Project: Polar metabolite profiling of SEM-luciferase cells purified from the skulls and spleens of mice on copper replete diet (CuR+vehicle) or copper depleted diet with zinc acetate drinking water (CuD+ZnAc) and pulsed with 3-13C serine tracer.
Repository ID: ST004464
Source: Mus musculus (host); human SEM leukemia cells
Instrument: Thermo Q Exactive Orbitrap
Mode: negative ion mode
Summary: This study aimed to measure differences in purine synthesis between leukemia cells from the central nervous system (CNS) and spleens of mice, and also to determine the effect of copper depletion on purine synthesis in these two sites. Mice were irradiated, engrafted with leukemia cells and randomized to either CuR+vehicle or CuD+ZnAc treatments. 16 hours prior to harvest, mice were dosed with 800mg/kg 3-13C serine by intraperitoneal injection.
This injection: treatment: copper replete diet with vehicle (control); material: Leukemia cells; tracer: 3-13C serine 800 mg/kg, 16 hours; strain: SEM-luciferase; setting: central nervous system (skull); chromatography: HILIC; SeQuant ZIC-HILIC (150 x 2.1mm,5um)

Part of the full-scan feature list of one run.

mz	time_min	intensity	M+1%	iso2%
125.900	6.33	7.1e5	-	-
292.032	6.33	6.0e5	-	-
170.010	6.33	4.8e5	-	-
437.075	6.33	3.3e5	-	-
345.084	6.33	3.0e5	-	-
156.031	6.33	2.8e5	-	-
118.015	6.33	2.7e5	-	-
156.002	6.33	2.7e5	-	-
123.902	6.35	2.1e6	-	-
72.993	6.35	1.7e6	-	-
212.076	6.35	1.1e6	-	-
212.024	6.35	1.1e6	-	-
401.059	6.35	1.0e6	-	-
347.027	6.35	9.8e5	-	-
378.136	6.35	8.4e5	-	-
593.119	6.35	8.3e5	-	-
235.047	6.35	6.4e5	-	-
139.004	6.35	5.8e5	-	-
118.999	6.35	5.4e5	-	-
199.171	6.35	4.9e5	-	-
313.166	6.35	4.1e5	-	-
278.061	6.35	3.7e5	-	-
253.034	6.35	3.0e5	-	-
341.197	6.35	2.4e5	-	-
463.081	6.35	2.3e5	-	-
393.069	6.35	2.3e5	-	-
135.046	6.37	1.6e6	-	-
100.004	6.37	1.1e6	-	-
305.052	6.37	1.1e6	-	-
846.593	6.37	6.6e5	54	-
820.576	6.37	6.4e5	-	-
241.036	6.37	6.3e5	-	-
341.173	6.37	5.6e5	-	-
370.060	6.37	5.5e5	-	-
415.010	6.37	3.5e5	-	-
503.197	6.37	2.8e5	-	-
395.176	6.37	2.0e5	-	-
138.020	6.39	2.4e6	10	-
474.088	6.39	4.3e5	-	-
197.997	6.39	3.5e5	-	-
556.073	6.39	3.5e5	-	-
295.068	6.39	2.8e5	-	-
351.013	6.39	2.5e5	-	-
352.126	6.39	2.4e5	-	-
297.884	6.41	1.7e6	-	-
575.109	6.41	7.4e5	-	-
299.881	6.41	5.3e5	-	-
367.008	6.41	5.2e5	-	-
283.069	6.41	4.9e5	-	-
171.140	6.41	3.4e5	-	-
477.163	6.41	2.4e5	-	-
212.019	6.41	2.2e5	-	-
170.994	6.43	1.3e6	-	-
106.041	6.43	1.3e6	-	-
369.100	6.43	9.1e5	-	-
85.005	6.43	8.3e5	-	-
159.078	6.43	7.7e5	-	-
505.066	6.43	6.9e5	-	-
196.062	6.43	4.2e5	-	-
223.047	6.43	3.7e5	-	-
205.073	6.43	3.6e5	-	-
287.965	6.45	2.9e5	-	-
183.000	6.45	2.7e5	-	-
495.082	6.45	2.6e5	-	-
150.002	6.45	2.6e5	-	-
109.041	6.47	6.3e5	-	-
152.981	6.47	5.4e5	-	-
294.180	6.47	3.5e5	-	-
132.031	6.47	3.2e5	-	-
409.028	6.47	3.1e5	-	-
300.018	6.47	2.8e5	-	-
99.009	6.49	4.3e6	-	-
155.001	6.49	1.5e6	-	-
146.083	6.49	8.6e5	-	-
260.049	6.49	6.9e5	-	-
351.143	6.49	4.5e5	-	-
220.120	6.49	3.8e5	-	-
112.004	6.49	2.8e5	-	-
157.124	6.51	1.2e6	-	-
257.031	6.51	7.9e5	-	-
229.036	6.51	4.6e5	-	-
366.972	6.51	3.7e5	-	-
255.234	6.52	4.2e6	-	-
135.945	6.52	2.6e6	-	-
242.177	6.52	1.3e6	-	-
137.941	6.52	1.1e6	-	-
226.040	6.52	9.4e5	-	-
291.009	6.52	6.8e5	-	-
196.029	6.52	4.6e5	-	-
84.009	6.52	2.8e5	-	-
191.057	6.52	2.7e5	-	-
101.025	6.54	3.9e6	-	-
222.099	6.54	9.6e5	-	-
131.035	6.54	9.2e5	-	-
163.062	6.54	7.0e5	-	-
197.978	6.54	5.9e5	-	-
251.078	6.54	4.5e5	-	-
183.013	6.54	4.5e5	-	-
244.008	6.54	4.0e5	-	-
118.015	6.54	3.7e5	-	-
451.092	6.54	3.6e5	-	-
144.103	6.54	3.3e5	-	-
127.898	6.54	3.3e5	-	-
277.145	6.54	2.7e5	-	-
295.886	6.56	2.5e6	-	-
382.064	6.56	1.2e6	-	-
331.049	6.56	7.7e5	-	-
100.986	6.56	6.3e5	-	-
425.059	6.56	3.3e5	-	-
127.040	6.56	3.2e5	-	-
159.067	6.56	2.8e5	-	-
256.237	6.58	7.2e5	-	-
207.013	6.58	4.9e5	-	-
197.996	6.58	4.3e5	-	-
377.074	6.58	2.7e5	-	-
313.005	6.58	2.6e5	-	-
203.057	6.58	2.6e5	-	-
281.016	6.58	2.2e5	-	-
99.009	6.60	4.1e6	-	-
364.055	6.60	5.6e5	-	-
339.201	6.62	4.6e6	23	-
383.116	6.62	3.5e6	23	-
172.958	6.62	1.4e6	-	-
405.086	6.62	8.6e5	-	-
185.987	6.62	7.5e5	-	-
221.083	6.62	7.5e5	-	-
151.997	6.62	7.5e5	-	-
390.050	6.62	7.0e5	-	-
327.181	6.62	5.3e5	-	-
284.269	6.62	5.1e5	-	-
391.090	6.62	4.2e5	-	-
459.060	6.62	3.5e5	-	-
230.011	6.62	3.1e5	-	-
404.090	6.62	2.9e5	-	-
251.998	6.62	2.9e5	-	-
229.997	6.62	2.4e5	-	-
241.218	6.62	2.4e5	-	-
447.060	6.62	2.4e5	-	-
111.020	6.64	3.8e6	7	-
297.154	6.64	2.2e6	-	-
326.189	6.64	1.7e6	-	-
173.094	6.64	7.7e5	-	-
162.041	6.64	7.4e5	-	-
381.033	6.64	6.0e5	-	-
243.063	6.64	5.6e5	-	-
143.108	6.64	5.4e5	-	-
325.999	6.64	5.0e5	-	-
403.062	6.64	4.1e5	-	-
821.580	6.64	3.8e5	-	-
135.971	6.64	3.8e5	-	-
245.115	6.64	3.5e5	-	-
389.055	6.64	3.4e5	-	-
578.933	6.64	3.3e5	-	-
171.067	6.64	3.1e5	-	-
410.049	6.64	3.1e5	-	-
249.062	6.66	9.3e5	-	-
361.079	6.66	9.1e5	-	-
331.068	6.66	6.3e5	-	-
145.051	6.66	4.4e5	-	-
80.012	6.66	3.4e5	-	-
215.057	6.66	2.7e5	-	-
136.994	6.68	3.4e5	-	-
247.995	6.68	3.0e5	-	-
209.990	6.68	2.2e5	-	-
455.082	6.70	6.6e5	-	-
317.016	6.70	3.0e5	-	-
562.996	6.72	6.8e5	-	-
263.042	6.72	3.8e5	-	-
300.018	6.72	2.7e5	-	-
134.895	6.72	2.6e5	-	-
183.000	6.72	2.4e5	-	-
359.050	6.74	1.8e6	-	-
379.071	6.74	1.2e6	-	-
253.094	6.74	1.2e6	-	-
395.065	6.74	1.2e6	-	-
201.052	6.74	5.7e5	-	-
134.048	6.74	4.8e5	-	-
408.061	6.74	4.8e5	-	-
378.074	6.74	3.5e5	-	-
114.020	6.74	3.4e5	-	-
393.050	6.74	2.4e5	-	-
327.192	6.74	2.2e5	-	-
377.060	6.75	5.2e5	-	-
226.182	6.75	4.2e5	-	-
171.103	6.75	3.9e5	-	-
189.052	6.75	3.1e5	-	-
467.087	6.75	2.9e5	-	-
383.102	6.75	2.7e5	-	-
351.075	6.77	2.0e6	-	-
323.080	6.77	1.1e6	-	-
350.079	6.77	6.1e5	-	-
287.981	6.77	4.0e5	-	-
161.046	6.77	3.9e5	-	-
358.066	6.77	3.5e5	-	-
267.073	6.77	3.4e5	-	-
362.043	6.79	2.3e6	-	-
433.081	6.79	9.9e5	-	-
277.038	6.79	9.9e5	-	-
173.082	6.79	9.7e5	-	-
164.039	6.79	7.2e5	-	-
272.023	6.79	5.9e5	-	-
168.019	6.79	5.2e5	-	-
495.082	6.79	4.7e5	-	-
125.900	6.79	4.6e5	-	-
215.034	6.79	4.0e5	-	-
394.069	6.79	3.4e5	-	-
309.986	6.79	2.4e5	-	-
365.055	6.81	2.0e6	15	-
336.329	6.81	1.3e6	-	-
349.015	6.81	1.1e6	-	-
205.160	6.81	1.1e6	-	-
380.053	6.81	8.6e5	-	-
369.086	6.81	6.6e5	-	-
110.025	6.81	6.3e5	-	-
269.213	6.81	6.0e5	-	-
383.066	6.81	5.5e5	-	-
458.025	6.81	4.2e5	-	-
848.607	6.81	4.0e5	-	-
292.001	6.81	3.8e5	-	-
84.009	6.81	3.5e5	-	-
129.092	6.81	3.0e5	-	-
355.053	6.83	4.6e6	-	-
367.070	6.83	3.8e6	14	-
404.059	6.83	1.5e6	40	-
366.074	6.83	9.4e5	-	-
305.025	6.83	7.0e5	-	-
95.980	6.83	6.6e5	-	-
449.076	6.83	5.9e5	-	-
265.149	6.83	5.2e5	-	-
321.065	6.83	4.4e5	-	-
311.979	6.83	3.3e5	-	-
482.024	6.83	2.9e5	-	-
160.062	6.83	2.8e5	-	-
336.063	6.85	3.0e6	-	-
174.013	6.85	2.1e6	-	-
413.074	6.85	1.6e6	-	-
331.055	6.85	1.1e6	-	-
435.056	6.85	3.9e5	-	-
373.064	6.85	3.7e5	-	-
200.986	6.85	3.7e5	-	-
257.990	6.85	3.5e5	-	-
409.100	6.85	3.0e5	-	-
810.127	6.85	2.7e5	-	-
847.596	6.85	2.6e5	-	-
536.048	6.87	1.5e6	-	-
258.024	6.87	1.1e6	-	-
135.024	6.87	8.7e5	-	-
167.045	6.87	6.6e5	-	-
382.552	6.87	5.0e5	-	-
353.037	6.87	4.6e5	-	-
78.958	6.87	3.2e5	-	-
122.086	6.87	3.0e5	-	-
338.079	6.89	1.2e6	-	-
356.057	6.89	7.9e5	-	-
369.015	6.89	7.8e5	-	-
163.018	6.89	7.7e5	-	-
349.040	6.89	7.2e5	-	-
245.057	6.89	6.0e5	-	-
485.021	6.89	5.8e5	-	-
293.069	6.89	5.2e5	-	-
198.987	6.89	5.2e5	-	-
74.007	6.89	5.2e5	-	-
457.054	6.89	4.5e5	-	-
163.077	6.89	4.4e5	-	-
513.076	6.89	3.7e5	-	-
192.041	6.89	2.9e5	-	-
403.557	6.91	4.5e6	-	-
339.075	6.91	4.2e6	11	-
308.068	6.91	3.5e6	-	-
563.044	6.91	2.1e6	31	-
281.058	6.91	1.2e6	-	-
641.020	6.91	1.1e6	36	-
267.026	6.91	9.5e5	-	-
431.059	6.91	7.8e5	-	-
607.996	6.91	6.8e5	-	-
481.025	6.91	6.5e5	-	-
403.030	6.91	6.0e5	-	-
291.084	6.91	3.8e5	-	-
414.077	6.91	3.6e5	-	-
337.332	6.91	3.5e5	-	-
115.040	6.91	3.4e5	-	-
381.050	6.93	4.2e6	-	-
189.022	6.93	2.4e6	-	-
263.059	6.93	2.2e6	-	-
491.095	6.93	1.9e6	-	-
808.125	6.93	1.8e6	42	-
312.173	6.93	1.8e6	-	-
293.177	6.93	1.8e6	-	-
290.993	6.93	1.7e6	-	-
313.024	6.93	1.5e6	-	-
254.699	6.93	1.5e6	38	-
396.972	6.93	1.5e6	-	-
341.020	6.93	1.5e6	-	-
437.072	6.93	1.3e6	-	-
229.959	6.93	1.2e6	-	-
184.962	6.93	1.1e6	-	-
291.054	6.93	1.1e6	-	-
352.058	6.93	7.8e5	-	-
299.063	6.93	7.2e5	-	-
403.064	6.93	6.9e5	-	-
348.056	6.93	5.9e5	-	-
227.202	6.93	5.8e5	-	-
108.992	6.93	5.6e5	-	-
634.992	6.93	5.5e5	-	-
91.030	6.93	4.4e5	-	-
213.006	6.93	4.4e5	-	-
509.019	6.93	4.4e5	-	-
108.004	6.93	4.3e5	-	-
151.994	6.93	3.9e5	-	-
503.006	6.93	3.7e5	-	-
281.250	6.93	3.7e5	-	-
535.049	6.93	3.6e5	-	-
389.067	6.93	3.6e5	-	-
585.026	6.93	3.4e5	-	-
354.058	6.93	3.4e5	-	-
125.007	6.93	3.4e5	-	-
712.968	6.93	2.9e5	-	-
283.265	6.95	2.1e6	-	-
138.969	6.95	1.3e6	-	-
76.970	6.95	9.3e5	-	-
86.025	6.95	5.7e5	-	-
78.959	6.95	5.1e5	-	-
606.975	6.95	4.8e5	-	-
376.051	6.95	4.7e5	-	-
279.038	6.95	3.9e5	-	-
126.969	6.95	3.8e5	-	-
185.969	6.97	1.3e6	-	-
338.974	6.97	1.0e6	-	-
157.012	6.97	9.8e5	-	-
154.963	6.97	8.0e5	-	-
163.018	6.97	7.2e5	-	-
529.001	6.97	6.3e5	-	-
329.074	6.97	3.8e5	-	-
458.070	6.97	3.6e5	-	-
142.051	6.97	3.2e5	-	-
309.074	6.97	3.0e5	-	-
142.015	6.97	2.7e5	-	-
154.999	6.98	4.4e6	-	-
327.058	6.98	3.6e6	-	-
135.036	6.98	1.9e6	-	-
135.035	6.98	1.5e6	-	-
104.007	6.98	9.6e5	-	-
229.977	6.98	9.4e5	-	-
163.032	6.98	9.0e5	-	-
362.055	6.98	8.1e5	-	-
108.000	6.98	6.3e5	-	-
135.072	6.98	5.1e5	-	-
171.007	6.98	4.6e5	-	-
357.069	6.98	4.4e5	-	-
381.032	6.98	2.9e5	-	-
203.083	6.98	2.4e5	-	-
137.034	7.00	2.4e6	-	-
365.994	7.00	1.6e6	19	-
191.040	7.00	1.2e6	-	-
135.037	7.00	6.5e5	-	-
100.041	7.00	6.0e5	-	-
212.005	7.00	5.1e5	-	-
269.132	7.00	4.0e5	-	-
136.994	7.00	3.3e5	-	-
125.003	7.00	3.2e5	-	-
226.019	7.00	3.2e5	-	-
185.046	7.00	3.0e5	-	-
249.043	7.02	1.1e6	-	-
326.074	7.02	2.6e5	-	-
125.900	7.04	5.2e5	-	-
130.051	7.04	3.5e5	-	-
252.056	7.04	3.1e5	-	-
171.140	7.06	2.7e5	-	-
352.095	7.06	2.1e5	-	-
163.033	7.08	6.4e5	-	-
244.028	7.08	5.5e5	-	-
391.070	7.08	5.3e5	-	-
353.055	7.10	2.7e6	-	-
112.988	7.10	2.1e6	-	-
292.001	7.10	4.3e5	-	-
134.989	7.10	3.8e5	-	-
101.061	7.10	3.0e5	-	-
281.250	7.10	2.8e5	-	-
166.055	7.12	2.0e6	-	-
80.965	7.12	1.8e6	-	-
396.972	7.12	1.2e6	-	-
353.091	7.12	7.0e5	-	-
96.978	7.12	5.7e5	-	-
261.981	7.12	3.6e5	-	-
217.036	7.12	3.5e5	-	-
100.988	7.12	3.4e5	-	-
213.006	7.12	2.5e5	-	-
248.974	7.14	2.5e6	-	-
325.096	7.14	7.7e5	-	-
160.026	7.14	7.5e5	-	-
207.013	7.14	3.2e5	-	-
581.001	7.14	3.0e5	-	-
130.999	7.14	2.2e5	-	-
298.158	7.16	3.7e5	-	-
495.082	7.16	3.4e5	-	-
226.018	7.16	2.2e5	-	-
367.008	7.16	2.1e5	-	-
366.058	7.16	1.9e5	-	-
298.988	7.18	1.3e6	-	-
291.000	7.20	2.5e6	-	-
